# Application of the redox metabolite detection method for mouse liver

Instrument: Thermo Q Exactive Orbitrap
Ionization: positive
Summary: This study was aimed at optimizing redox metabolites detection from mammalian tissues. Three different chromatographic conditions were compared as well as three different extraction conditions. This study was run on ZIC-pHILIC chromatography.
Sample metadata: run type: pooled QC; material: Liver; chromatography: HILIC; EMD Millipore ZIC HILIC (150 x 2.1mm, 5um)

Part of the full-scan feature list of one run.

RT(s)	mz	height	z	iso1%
357	204.133	3.8e5	-	-
357	130.086	3.1e5	-	-
357	118.078	3.0e5	-	-
357	118.094	2.5e5	-	-
359	118.081	4.5e5	-	-
359	537.168	3.6e5	-	-
360	132.102	5.3e6	-	-
360	118.082	1.4e6	1	9
360	114.091	1.1e6	-	-
360	321.202	4.2e5	1	27
362	150.058	2.1e6	-	-
362	118.121	5.0e5	-	-
362	139.119	4.1e5	-	-
362	120.093	2.8e5	-	-
363	119.083	8.7e5	1	10
363	118.051	4.0e5	-	-
363	118.119	3.1e5	-	-
366	118.086	2.2e8	1	0
366	119.090	1.3e7	1	8
366	235.165	2.3e6	1	11
366	74.096	1.7e6	-	-
366	257.147	2.3e5	-	-
369	156.072	6.2e5	-	-
371	150.058	3.7e6	1	6
371	133.032	7.9e5	-	-
371	118.092	5.0e5	-	-
372	211.069	1.7e6	1	9
374	189.087	4.3e6	1	8
374	188.071	3.0e6	1	12
374	205.097	2.7e6	1	12
374	130.050	2.1e6	1	5
374	172.060	8.4e5	1	9
375	248.149	8.8e6	1	11
381	139.050	4.7e5	1	8
392	138.055	6.7e6	1	8
393	157.061	3.1e6	1	6
406	261.144	2.9e5	1	11
407	74.097	3.0e6	-	-
410	204.134	6.1e5	1	12
412	74.097	3.1e6	-	-
413	128.954	3.6e5	-	-
415	170.093	9.0e5	-	-
415	148.097	3.1e5	-	-
416	104.071	2.4e6	-	-
419	302.160	2.6e5	1	19
421	170.093	1.4e6	1	8
422	368.094	2.9e5	1	16
424	304.175	2.5e6	1	15
425	72.081	9.6e5	1	5
425	130.086	9.1e5	1	7
430	166.072	4.5e5	1	8
431	306.081	2.4e5	1	16
433	786.164	8.3e5	1	36
433	284.099	2.7e5	1	11
434	122.084	6.2e5	-	-
436	74.096	3.3e6	-	-
442	240.109	3.8e5	-	-
446	116.071	1.7e7	1	7
446	74.096	4.0e6	1	6
446	122.084	1.4e6	-	-
446	133.061	4.2e5	-	-
446	70.065	4.2e5	1	8
446	115.050	3.1e5	-	-
446	588.110	2.6e5	1	20
448	291.105	3.4e5	1	11
449	165.055	1.0e6	1	10
449	153.041	1.0e6	1	6
449	160.097	8.9e5	1	8
449	136.076	7.9e5	1	11
449	123.044	3.4e5	-	-
451	182.081	4.4e6	1	10
451	74.096	4.2e6	-	-
451	307.065	1.3e6	1	12
451	285.083	9.6e5	1	13
451	192.108	4.8e5	-	-
451	189.123	2.6e5	1	10
452	236.014	3.3e5	-	-
454	334.186	5.4e5	1	18
457	218.113	2.9e5	1	10
463	146.081	1.2e6	1	7
464	143.082	8.1e5	1	7
464	161.092	4.0e5	1	8
472	290.159	3.0e6	1	15
472	130.159	8.1e5	-	-
472	418.157	7.9e5	-	-
472	371.113	3.5e5	1	15
472	209.003	2.9e5	-	-
473	162.112	6.9e7	1	8
473	160.133	6.0e6	-	-
475	146.118	1.7e6	-	-
476	810.133	7.7e5	1	28
476	162.105	5.5e5	-	-
476	163.110	2.6e5	-	-
476	243.109	2.3e5	-	-
478	162.106	5.6e5	-	-
478	164.116	3.9e5	1	9
481	160.133	9.4e6	1	9
481	74.096	3.9e6	-	-
481	146.118	2.3e6	1	8
481	175.108	1.1e6	1	7
481	198.089	2.6e5	-	-
482	385.129	7.1e6	1	14
482	319.005	9.8e5	1	13
482	247.129	5.0e5	1	13
482	407.111	4.5e5	1	15
484	129.066	7.7e5	1	5
484	181.008	5.2e5	-	-
487	247.058	1.1e6	1	7
487	269.039	3.6e5	-	-
488	104.071	7.9e5	-	-
488	259.092	5.3e5	1	10
491	192.050	4.4e5	1	7
494	574.095	1.4e6	1	19
496	596.077	3.2e5	1	28
497	276.144	2.0e6	1	13
497	100.076	5.0e5	1	6
499	118.086	7.5e6	1	6
499	238.099	5.4e5	1	15
502	262.128	2.9e5	1	12
504	205.068	8.6e5	1	6
504	90.055	2.7e5	-	-
505	322.106	5.2e5	1	13
507	233.063	4.5e5	1	7
508	214.032	3.4e5	1	8
510	248.113	9.4e5	1	11
513	234.077	8.1e5	1	8
513	307.026	5.3e5	1	9
513	241.129	3.3e5	1	10
513	263.073	2.3e5	-	-
514	203.053	7.5e6	1	6
514	232.043	5.5e5	1	7
514	241.029	3.2e5	-	-
514	383.116	2.6e5	-	-
516	244.079	1.1e6	1	10
516	130.159	6.2e5	-	-
517	156.077	2.3e7	-	-
520	120.066	3.3e6	1	5
520	219.047	2.1e6	1	7
522	441.163	6.3e6	1	20
522	74.096	3.4e6	-	-
522	355.068	2.5e6	1	11
522	212.095	1.5e6	1	23
522	391.101	1.4e6	1	15
522	204.044	5.2e5	1	6
522	180.087	4.3e5	-	-
522	156.070	3.1e5	-	-
523	102.055	4.2e5	-	-
523	386.146	3.8e5	-	-
525	666.132	1.5e6	1	25
525	390.105	3.6e5	-	-
525	688.113	2.8e5	1	32
525	371.042	2.4e5	-	-
526	290.134	7.6e6	1	11
528	156.077	5.4e7	1	7
528	110.071	2.8e6	1	10
528	312.116	7.2e5	1	15
528	157.074	6.2e5	1	6
528	367.065	5.7e5	1	13
529	165.088	1.4e6	-	-
529	306.154	1.1e6	1	17
529	114.091	1.1e6	-	-
529	253.023	4.1e5	1	10
529	209.033	3.1e5	-	-
531	74.096	3.6e6	-	-
531	252.077	4.7e5	1	11
531	210.089	3.0e5	-	-
531	156.084	2.6e5	-	-
532	344.146	6.4e5	1	12
533	387.070	4.6e5	1	13
533	162.076	2.9e5	-	-
535	333.086	3.6e7	1	11
535	280.092	5.2e5	-	-
535	147.076	4.7e5	-	-
535	130.050	4.4e5	-	-
535	146.980	2.5e5	-	-
536	132.077	4.0e7	1	4
536	136.061	9.7e5	-	-
536	248.095	3.8e5	-	-
536	114.066	3.1e5	-	-
536	199.021	3.1e5	-	-
536	246.090	2.8e5	-	-
538	90.055	8.4e6	1	5
538	114.091	1.3e6	-	-
538	133.074	4.1e5	-	-
538	125.000	2.8e5	-	-
539	230.095	2.2e7	1	9
539	128.018	2.7e6	-	-
539	144.982	4.9e5	-	-
539	104.107	4.9e5	-	-
539	259.107	3.8e5	-	-
539	559.158	2.7e5	-	-
541	258.110	1.1e8	1	9
541	90.055	8.2e6	1	5
541	148.004	9.0e5	-	-
541	426.047	8.1e5	1	15
541	215.070	3.0e5	-	-
541	184.073	2.8e5	-	-
541	198.097	2.7e5	-	-
542	136.061	2.1e6	1	6
542	186.106	1.5e6	1	9
542	135.102	1.2e6	-	-
542	129.066	9.4e5	-	-
542	233.113	5.7e5	1	12
542	723.114	5.3e5	1	19
542	370.052	4.1e5	-	-
542	98.984	2.8e5	-	-
544	348.070	9.9e7	1	11
544	84.044	1.4e6	-	-
544	773.076	7.6e5	-	-
544	695.132	4.5e5	1	24
544	97.029	3.2e5	-	-
544	848.127	3.1e5	-	-
545	170.058	8.5e5	-	-
545	108.011	5.9e5	-	-
545	126.017	4.7e5	-	-
545	598.100	4.0e5	-	-
547	127.021	5.9e5	-	-
547	348.052	5.1e5	-	-
547	398.033	4.7e5	-	-
547	177.039	4.3e5	-	-
547	348.041	2.4e5	-	-
548	126.022	7.3e7	1	0
548	251.036	4.3e6	1	3
548	626.080	7.8e5	1	17
548	376.051	6.7e5	-	-
548	167.048	5.6e5	-	-
548	147.070	5.0e5	-	-
548	751.094	4.2e5	1	24
548	130.044	3.8e5	-	-
548	110.027	3.0e5	-	-
548	503.061	2.5e5	-	-
550	127.025	1.6e6	-	-
550	501.066	1.3e6	-	-
550	523.048	5.4e5	-	-
550	143.048	4.1e5	-	-
550	127.019	2.9e5	-	-
550	131.047	2.3e5	-	-
551	147.076	8.1e7	1	6
551	130.050	6.8e7	-	-
551	84.044	2.8e6	1	5
551	101.071	7.6e5	1	8
551	148.073	6.4e5	-	-
551	132.054	3.5e5	-	-
551	345.078	3.2e5	-	-
554	114.091	1.1e6	-	-
554	171.076	8.1e5	1	9
556	131.053	3.7e6	1	2
556	147.071	5.8e5	-	-
556	147.083	5.7e5	-	-
556	130.055	5.1e5	-	-
556	542.069	3.2e5	1	23
557	664.116	1.0e7	1	25
557	332.561	1.4e6	2	30
557	73.790	3.3e5	-	-
559	130.045	4.1e5	-	-
560	146.093	5.8e6	1	5
560	74.096	4.4e6	-	-
560	123.055	1.6e6	1	8
560	190.071	1.5e6	1	8
560	189.123	9.1e5	1	8
560	133.061	4.8e5	-	-
560	172.060	3.7e5	-	-
560	147.072	3.1e5	-	-
562	261.144	5.8e6	1	13
562	686.098	2.6e5	1	32
563	169.058	8.5e5	1	8
563	212.053	2.9e5	-	-
563	169.986	2.4e5	-	-
565	156.077	2.0e6	-	-
565	114.091	9.8e5	-	-
566	132.077	1.2e6	-	-
566	537.042	2.7e5	-	-
568	74.096	3.8e6	-	-
569	104.071	5.5e5	-	-
569	326.108	2.5e5	1	13
571	90.055	8.4e5	1	3
572	377.050	3.5e5	1	13
575	355.068	3.8e6	1	11
575	194.058	6.8e5	1	6
575	168.044	2.7e5	-	-
577	104.071	8.0e5	-	-
578	371.042	4.8e5	1	15
578	192.024	2.3e5	-	-
580	114.091	9.4e5	-	-
580	84.044	5.8e5	-	-
580	106.050	4.5e5	-	-
580	342.139	2.4e5	-	-
581	148.060	1.6e7	1	5
581	152.049	5.5e5	-	-
581	102.055	3.8e5	-	-
581	238.045	2.6e5	-	-
583	76.039	4.0e5	-	-
584	222.079	1.1e6	1	10
584	425.044	2.8e5	1	20
584	547.080	2.6e5	1	28
586	216.063	1.4e6	1	5
586	249.108	4.2e5	1	10
586	118.061	4.2e5	-	-
586	528.055	3.2e5	-	-
587	710.117	2.4e5	1	29
589	399.144	4.4e6	1	16
590	505.069	3.0e7	1	20
590	560.079	2.7e6	1	17
590	262.050	2.2e6	1	3
590	527.052	1.6e6	-	-
590	688.134	1.1e6	1	23
590	367.139	8.0e5	1	12
590	306.075	7.6e5	1	10
590	206.055	7.4e5	-	-
592	184.073	9.4e7	1	5
592	74.097	2.9e6	-	-
592	125.000	3.2e5	-	-
592	185.071	2.9e5	-	-
593	159.076	1.0e6	1	8
593	114.091	9.6e5	-	-
593	162.076	5.4e5	-	-
593	378.068	4.9e5	1	9
593	134.045	4.7e5	-	-
595	98.984	2.2e6	-	-
595	176.103	1.3e6	1	7
595	118.086	1.1e6	-	-
595	448.048	8.0e5	1	18
595	184.067	7.1e5	-	-
595	184.062	2.9e5	-	-
596	333.140	1.4e6	1	12
598	173.021	9.2e6	1	4
598	345.034	1.1e6	1	6
598	306.129	5.0e5	1	13
598	164.074	4.1e5	1	10
598	367.016	3.8e5	-	-
598	140.011	3.7e5	-	-
599	195.003	2.3e6	1	4
599	218.150	3.2e5	-	-
599	388.998	2.7e5	-	-
601	428.036	3.8e6	1	11
601	218.079	3.4e5	-	-
603	497.057	4.2e5	1	15
603	450.019	2.9e5	-	-
603	519.039	2.8e5	1	12
603	544.458	2.4e5	-	-
605	249.063	2.5e5	-	-
607	325.043	3.3e6	1	10
607	138.055	3.2e5	-	-
609	205.082	2.9e6	1	8
609	489.115	2.2e6	1	15
609	258.110	2.1e6	-	-
609	147.076	1.9e6	-	-
609	608.089	1.8e6	1	20
609	204.087	8.6e5	1	8
609	166.071	8.5e5	1	6
609	309.129	7.5e5	-	-
609	347.025	6.2e5	1	9
609	630.071	5.5e5	1	17
609	180.087	2.5e5	-	-
612	176.067	1.0e6	1	5
612	365.105	2.7e5	-	-
614	118.086	5.3e6	-	-
614	204.123	1.7e6	-	-
614	162.113	1.6e6	-	-
614	130.050	1.6e6	-	-
614	132.077	9.4e5	-	-
614	126.022	8.9e5	-	-
614	238.099	4.9e5	-	-
614	230.096	3.0e5	-	-
614	357.122	2.6e5	1	21
614	232.154	2.4e5	-	-
614	144.102	2.4e5	-	-
616	342.139	1.2e6	-	-
616	221.111	6.5e5	1	14
616	364.121	5.0e5	-	-
618	175.083	8.7e5	1	5
623	349.054	2.0e6	1	12
623	371.036	7.2e5	1	12
625	137.046	8.2e5	1	5
629	277.139	6.3e5	1	15
636	142.026	6.5e5	-	-
636	142.948	3.9e5	-	-
638	379.085	5.5e5	1	16
638	374.129	4.4e5	1	13
638	324.059	3.6e5	1	11
640	283.019	7.3e5	1	8
642	335.073	3.1e5	1	11
649	243.026	4.6e5	1	7
651	219.005	9.0e5	1	9
651	313.029	7.3e5	1	9
651	237.016	5.5e5	1	9
653	447.068	5.0e5	1	12
653	273.037	4.7e5	1	8
655	252.992	2.7e5	-	-
658	584.089	7.3e5	1	18
658	508.003	3.7e5	1	10
660	405.009	1.3e6	1	11
660	422.036	6.9e5	1	10
660	589.044	5.1e5	1	18
660	611.026	2.3e5	1	20
662	104.107	3.4e6	-	-
669	364.065	4.2e6	1	10
669	386.047	9.0e5	1	11
669	560.079	3.6e5	1	17
671	152.057	4.1e5	-	-
